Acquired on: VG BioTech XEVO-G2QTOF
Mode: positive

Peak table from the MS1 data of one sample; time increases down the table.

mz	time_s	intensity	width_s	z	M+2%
247.062	54	5.9e2	2	-	-
143.084	54	6.3e2	1	-	-
139.059	54	7.8e2	2	-	-
305.971	54	6.5e2	1	-	-
158.963	54	5.4e2	2	-	-
98.985	54	8.5e2	6	-	-
128.953	54	6.2e2	2	-	-
323.980	54	3.8e2	2	-	-
141.960	54	3.6e2	1	-	-
130.967	54	9.2e2	3	-	-
114.972	54	7.1e2	2	-	-
290.971	54	4.3e2	1	-	-
323.984	55	3.9e2	1	-	-
274.938	55	3.7e2	2	-	-
160.098	55	9.5e2	5	-	-
455.117	55	7.6e2	2	-	-
128.949	55	6.6e2	1	-	-
455.125	55	6.2e2	1	-	-
305.967	55	5.5e2	1	-	-
353.096	55	7.1e2	1	-	-
160.100	55	8.4e2	1	-	-
335.986	55	4.5e2	1	-	-
517.011	56	4.2e2	1	-	-
189.038	56	3.7e2	0	-	-
353.083	56	6.6e2	2	-	-
486.033	56	7.0e2	1	1	-
365.105	56	6.2e2	4	-	-
495.018	56	4.8e2	1	-	-
723.204	56	9.1e2	0	-	-
378.026	56	3.8e2	1	-	-
293.065	56	7.3e2	2	-	-
441.103	56	4.3e2	1	-	-
805.181	56	4.3e2	1	1	-
111.045	56	9.7e2	3	-	-
351.071	56	5.0e2	1	-	-
247.061	56	4.8e2	1	-	-
776.107	56	4.3e2	2	1	-
256.088	56	3.9e2	1	-	-
365.110	56	5.9e2	2	-	-
696.231	56	4.3e2	1	-	-
448.169	56	4.0e2	2	-	-
289.089	57	8.4e2	1	-	-
228.051	57	6.5e2	3	-	-
276.121	57	5.7e2	2	-	-
326.122	57	4.9e2	1	-	-
225.018	57	4.8e2	1	-	-
307.097	57	4.4e2	1	-	-
433.023	57	3.9e2	2	-	-
559.094	57	3.6e2	1	-	-
723.194	57	9.7e2	1	-	-
99.045	57	8.5e2	2	-	-
279.048	57	5.7e2	2	-	-
696.240	57	4.8e2	1	-	-
113.024	57	4.2e2	2	-	-
259.088	57	4.1e2	1	-	-
147.064	57	7.0e2	1	-	-
306.000	57	6.4e2	1	-	-
204.088	57	6.2e2	2	-	-
740.161	57	4.7e2	3	-	-
95.051	57	4.1e2	2	-	-
277.001	57	3.9e2	1	-	-
685.236	57	3.7e2	1	-	-
256.078	57	3.7e2	1	-	-
131.035	57	3.6e2	1	-	-
343.120	57	1.0e3	1	-	-
289.094	57	8.8e2	3	-	-
837.130	57	7.9e2	2	-	-
187.113	57	4.2e2	1	-	-
186.074	57	3.8e2	1	-	-
572.072	57	3.7e2	1	-	-
115.040	57	9.6e2	3	-	-
712.200	57	9.3e2	2	2	-
525.669	57	7.0e2	3	-	-
143.035	57	6.2e2	4	-	-
231.026	57	4.4e2	2	-	-
867.296	57	4.2e2	1	-	-
837.115	57	4.1e2	2	1	-
686.261	57	3.8e2	1	-	-
294.004	57	7.9e2	3	-	-
476.162	57	7.5e2	3	-	-
344.139	57	5.0e2	1	-	-
204.124	57	4.8e2	2	-	-
883.259	57	4.0e2	1	2	-
361.135	57	3.9e2	1	-	-
545.137	57	5.3e2	2	-	-
306.006	57	1.0e3	3	-	-
348.074	57	8.5e2	1	-	-
133.141	57	5.7e2	2	-	-
351.068	57	5.4e2	1	-	-
526.172	57	5.0e2	1	-	-
495.013	57	5.0e2	1	-	-
152.056	57	4.7e2	1	-	-
686.248	57	4.7e2	1	-	-
150.077	57	4.6e2	1	-	-
836.136	57	4.2e2	2	-	-
219.101	57	4.0e2	1	-	-
136.064	57	3.7e2	1	-	-
696.223	57	6.1e2	1	-	-
277.042	57	4.4e2	1	-	-
664.125	57	4.0e2	1	-	-
335.073	58	1.0e3	1	-	-
189.041	58	8.0e2	4	-	-
128.042	58	7.1e2	2	-	-
271.083	58	6.2e2	3	-	-
307.102	58	6.0e2	1	-	-
233.064	58	6.7e2	1	-	-
541.132	58	5.9e2	1	-	-
523.188	58	4.0e2	1	-	-
351.082	58	3.8e2	2	-	-
337.092	58	7.7e2	2	-	-
955.209	58	4.1e2	2	-	-
696.733	58	3.7e2	2	-	-
397.043	58	8.2e2	4	-	-
613.104	58	4.6e2	2	-	-
577.112	58	4.4e2	2	-	-
650.208	58	4.2e2	1	-	-
187.120	58	3.8e2	2	-	-
381.033	58	3.8e2	2	-	-
505.183	58	3.7e2	2	-	-
307.082	58	9.5e2	3	-	-
410.016	58	7.2e2	2	-	-
525.156	58	5.5e2	1	-	-
277.937	58	5.0e2	1	-	-
273.085	58	4.7e2	1	-	-
152.058	58	4.3e2	2	-	-
173.100	58	6.1e2	1	-	-
354.611	58	5.7e2	3	-	-
273.082	58	4.8e2	1	-	-
265.021	58	3.8e2	1	-	-
198.151	58	9.3e2	2	-	-
205.950	58	7.0e2	1	-	-
531.064	58	6.2e2	2	-	-
128.071	58	4.6e2	3	-	-
101.023	58	4.4e2	2	-	-
241.155	58	4.4e2	2	-	-
486.027	58	3.9e2	1	-	-
664.112	58	3.7e2	1	-	-
348.070	58	8.3e2	1	-	-
99.044	58	5.0e2	1	-	-
233.980	58	3.8e2	3	-	-
256.082	58	7.2e2	2	-	-
354.115	59	9.4e2	0	-	-
499.115	59	6.7e2	3	-	-
337.071	59	5.4e2	1	-	-
136.061	59	4.4e2	2	-	-
738.164	59	9.1e2	1	-	-
233.983	59	4.7e2	1	-	-
204.121	59	3.8e2	1	-	-
162.023	59	8.1e2	3	-	-
664.118	59	3.7e2	1	-	-
576.101	59	8.2e2	1	-	-
354.108	59	7.3e2	1	-	-
324.014	59	5.3e2	3	-	-
158.120	59	4.0e2	1	-	-
368.003	59	4.6e2	2	-	-
463.066	59	5.3e2	1	-	-
321.961	59	4.9e2	1	-	-
138.059	59	3.8e2	2	-	-
322.968	59	7.6e2	1	-	-
101.025	59	5.0e2	1	-	-
138.056	59	4.6e2	1	-	-
173.103	59	3.7e2	1	-	-
325.112	59	4.9e2	2	-	-
72.082	60	7.6e2	3	-	-
348.072	60	4.9e2	1	-	-
321.966	60	7.3e2	1	-	-
346.047	60	5.6e2	2	-	-
157.025	60	5.2e2	2	-	-
291.022	60	8.6e2	3	-	-
346.054	60	4.1e2	1	-	-
531.071	60	3.6e2	2	-	-
230.992	60	7.9e2	3	-	-
354.112	60	6.2e2	1	-	-
463.074	60	5.7e2	1	-	-
405.010	60	4.7e2	2	-	-
162.028	61	4.3e2	1	-	-
837.120	61	3.9e2	0	-	-
277.934	61	6.2e2	1	-	-
147.077	61	4.1e2	0	-	-
145.049	61	8.2e2	1	-	-
310.083	61	3.7e2	1	-	-
307.080	61	5.8e2	1	-	-
517.005	61	4.1e2	1	-	-
273.082	61	4.0e2	2	-	-
177.040	61	8.8e2	2	-	-
397.039	61	4.4e2	3	-	-
256.082	61	4.0e2	4	-	-
198.149	61	4.8e2	2	-	-
306.003	61	5.5e2	0	-	-
175.025	61	5.0e2	2	-	-
174.079	61	4.3e2	2	-	-
189.041	62	4.8e2	1	-	-
495.012	62	6.8e2	3	-	-
101.025	62	5.5e2	1	-	-
145.053	62	6.7e2	1	-	-
322.973	62	7.3e2	1	-	-
98.987	62	3.9e2	1	-	-
190.106	62	5.7e2	2	-	-
97.031	62	3.9e2	2	-	-
463.060	62	4.1e2	3	-	-
